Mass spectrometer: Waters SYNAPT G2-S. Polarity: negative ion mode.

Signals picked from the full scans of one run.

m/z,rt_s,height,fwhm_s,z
510.806,839,6.5e2,4,-
456.821,839,6.3e2,8,-
566.757,839,5.8e2,10,-
296.885,839,5.7e2,8,-
160.977,839,5.6e2,10,-
422.845,839,5.5e2,6,-
330.830,839,4.9e2,5,-
628.735,839,4.6e2,6,-
422.812,839,4.3e2,7,-
354.858,839,4.1e2,8,-
712.688,839,4.0e2,6,-
424.848,839,3.9e2,6,-
236.884,839,3.8e2,4,-
195.912,839,3.7e2,25,-
282.874,839,3.6e2,8,-
702.685,839,3.6e2,7,-
598.773,839,2.2e2,10,-
542.794,840,7.5e2,7,-
256.836,840,7.3e2,4,-
148.919,840,6.8e2,5,-
152.916,840,6.7e2,11,-
644.703,840,5.7e2,6,-
514.744,840,5.4e2,5,-
480.806,840,5.0e2,8,-
410.820,840,4.9e2,6,-
104.929,840,4.9e2,5,-
526.767,840,4.8e2,4,-
414.817,840,4.8e2,5,-
148.939,840,4.7e2,5,-
382.819,840,2.4e2,10,-
462.801,841,8.0e2,5,-
474.790,841,7.7e2,6,-
560.753,841,7.1e2,9,-
474.830,841,6.8e2,7,-
544.822,841,6.0e2,14,-
466.814,841,5.9e2,6,-
246.885,841,5.8e2,15,-
562.759,841,5.4e2,8,-
318.891,841,4.9e2,4,-
280.858,841,4.9e2,7,-
396.845,841,4.4e2,8,-
626.732,841,4.1e2,4,-
524.808,841,3.4e2,29,-
151.923,841,3.3e2,44,-
289.937,842,5.3e2,5,-
478.802,842,5.3e2,5,-
352.858,842,5.2e2,11,-
604.791,842,4.9e2,8,-
226.965,842,3.9e2,33,-
132.927,842,3.8e2,19,-
648.782,842,3.3e2,8,-
102.971,843,8.0e2,17,-
164.927,843,7.7e2,14,-
354.895,843,7.6e2,3,-
234.868,843,7.1e2,9,-
278.857,843,6.4e2,7,-
654.801,843,6.2e2,3,-
330.839,843,5.6e2,7,-
86.976,843,5.5e2,15,-
218.982,843,5.4e2,8,-
524.847,843,5.4e2,6,-
518.832,843,5.0e2,6,-
758.706,843,4.7e2,7,-
438.854,843,4.6e2,11,-
346.811,843,4.2e2,8,-
134.960,843,2.4e2,17,-
224.938,844,8.5e2,15,-
580.838,844,6.7e2,9,-
118.966,844,4.7e2,16,-
424.819,844,4.6e2,23,-
178.932,844,3.9e2,17,-
712.730,844,3.5e2,17,-
680.759,844,3.0e2,8,-
596.808,846,8.3e2,11,-
582.878,846,7.3e2,20,-
658.773,846,5.3e2,4,-
284.930,846,2.9e2,17,-
292.925,847,6.2e2,16,-
360.912,847,5.8e2,20,-
586.855,847,4.3e2,15,-
446.803,847,3.6e2,17,-
664.798,848,4.7e2,8,-
206.897,848,4.5e2,20,-
618.792,848,3.5e2,15,-
342.872,848,3.4e2,21,-
493.807,848,2.3e2,7,-
160.923,848,2.3e2,6,-
450.881,849,8.5e2,18,-
514.891,849,8.5e2,17,-
518.868,849,5.3e2,24,-
592.832,849,4.6e2,27,-
232.916,849,4.0e2,25,-
592.727,849,2.8e2,16,-
650.865,849,2.6e2,10,-
728.706,849,2.6e2,9,-
410.859,849,2.4e2,17,-
382.894,850,4.4e2,20,-
167.918,850,3.8e2,27,-
582.778,850,3.6e2,24,-
461.837,850,3.5e2,20,-
314.907,850,2.5e2,29,-
238.870,850,1.9e2,11,-
520.907,851,6.8e2,14,-
274.883,851,6.2e2,23,-
392.884,851,3.5e2,7,-
298.943,851,3.3e2,23,-
295.831,852,2.9e2,26,-
254.916,852,2.6e2,5,-
388.838,853,4.1e2,16,-
136.863,853,4.0e2,16,-
397.858,853,2.3e2,6,-
150.937,853,2.3e2,8,-
243.946,853,2.1e2,19,-
420.812,853,1.9e2,7,-
248.900,854,3.3e2,15,-
368.889,854,3.0e2,46,-
414.835,854,2.3e2,10,-
321.856,855,4.0e2,29,-
379.818,855,3.1e2,18,-
414.795,855,2.9e2,12,-
646.721,855,2.4e2,8,-
160.893,855,2.4e2,15,-
192.930,855,2.3e2,10,-
734.720,855,2.0e2,9,-
339.838,855,1.5e2,9,-
322.866,856,6.5e2,16,-
482.820,856,3.3e2,17,-
286.845,856,2.7e2,10,-
702.788,856,2.6e2,13,-
308.099,856,2.6e2,16,-
526.784,856,2.2e2,10,-
222.867,856,2.2e2,11,-
172.958,856,2.1e2,22,-
183.913,856,2.1e2,10,-
382.821,856,1.8e2,7,-
512.854,858,4.9e2,6,-
222.899,858,3.6e2,25,-
360.876,858,3.5e2,9,-
686.782,858,3.2e2,7,-
599.746,858,2.9e2,11,-
458.798,858,1.8e2,7,-
456.756,858,1.6e2,10,-
322.863,859,5.0e2,8,-
326.804,859,3.3e2,7,-
393.853,859,2.4e2,9,-
248.860,859,1.9e2,9,-
261.889,859,1.8e2,9,-
268.869,860,3.7e2,22,-
480.789,860,3.5e2,13,-
435.854,860,3.1e2,13,-
529.828,860,3.0e2,9,-
488.837,860,2.5e2,12,-
189.931,860,2.4e2,7,-
410.818,860,2.3e2,5,-
598.850,861,2.7e2,13,-
422.813,861,2.4e2,10,-
470.793,861,2.4e2,21,-
398.832,861,1.7e2,7,-
530.766,862,6.4e2,16,-
408.856,862,5.1e2,32,-
342.834,862,4.4e2,12,-
467.855,862,3.4e2,40,-
535.842,862,2.9e2,23,-
474.816,862,2.3e2,10,-
522.806,863,2.5e2,11,-
228.875,863,2.5e2,5,-
732.786,863,1.8e2,7,-
274.880,864,5.4e2,13,-
340.869,864,4.4e2,12,-
312.839,864,3.5e2,35,-
620.736,864,2.9e2,10,-
397.860,864,2.7e2,9,-
268.848,864,1.7e2,5,-
254.918,865,3.5e2,7,-
235.909,865,2.4e2,9,-
536.842,865,2.2e2,14,-
682.702,865,2.0e2,14,-
802.693,865,1.7e2,8,-
242.908,866,3.0e2,18,-
248.900,866,1.5e2,10,-
150.938,866,1.5e2,13,-
431.837,867,3.5e2,34,-
398.793,867,3.1e2,34,-
606.763,867,2.7e2,8,-
158.979,867,2.6e2,16,-
558.786,867,2.4e2,8,-
396.793,867,2.1e2,7,-
440.757,867,1.8e2,7,-
680.768,869,5.0e2,17,-
165.903,869,4.4e2,14,-
540.719,869,3.1e2,21,-
516.832,869,2.6e2,17,-
316.874,869,2.6e2,24,-
510.811,869,2.5e2,14,-
191.931,869,2.4e2,12,-
161.894,869,2.2e2,12,-
492.774,869,2.2e2,6,-
452.786,869,2.0e2,15,-
325.860,869,1.7e2,7,-
628.744,870,3.8e2,11,-
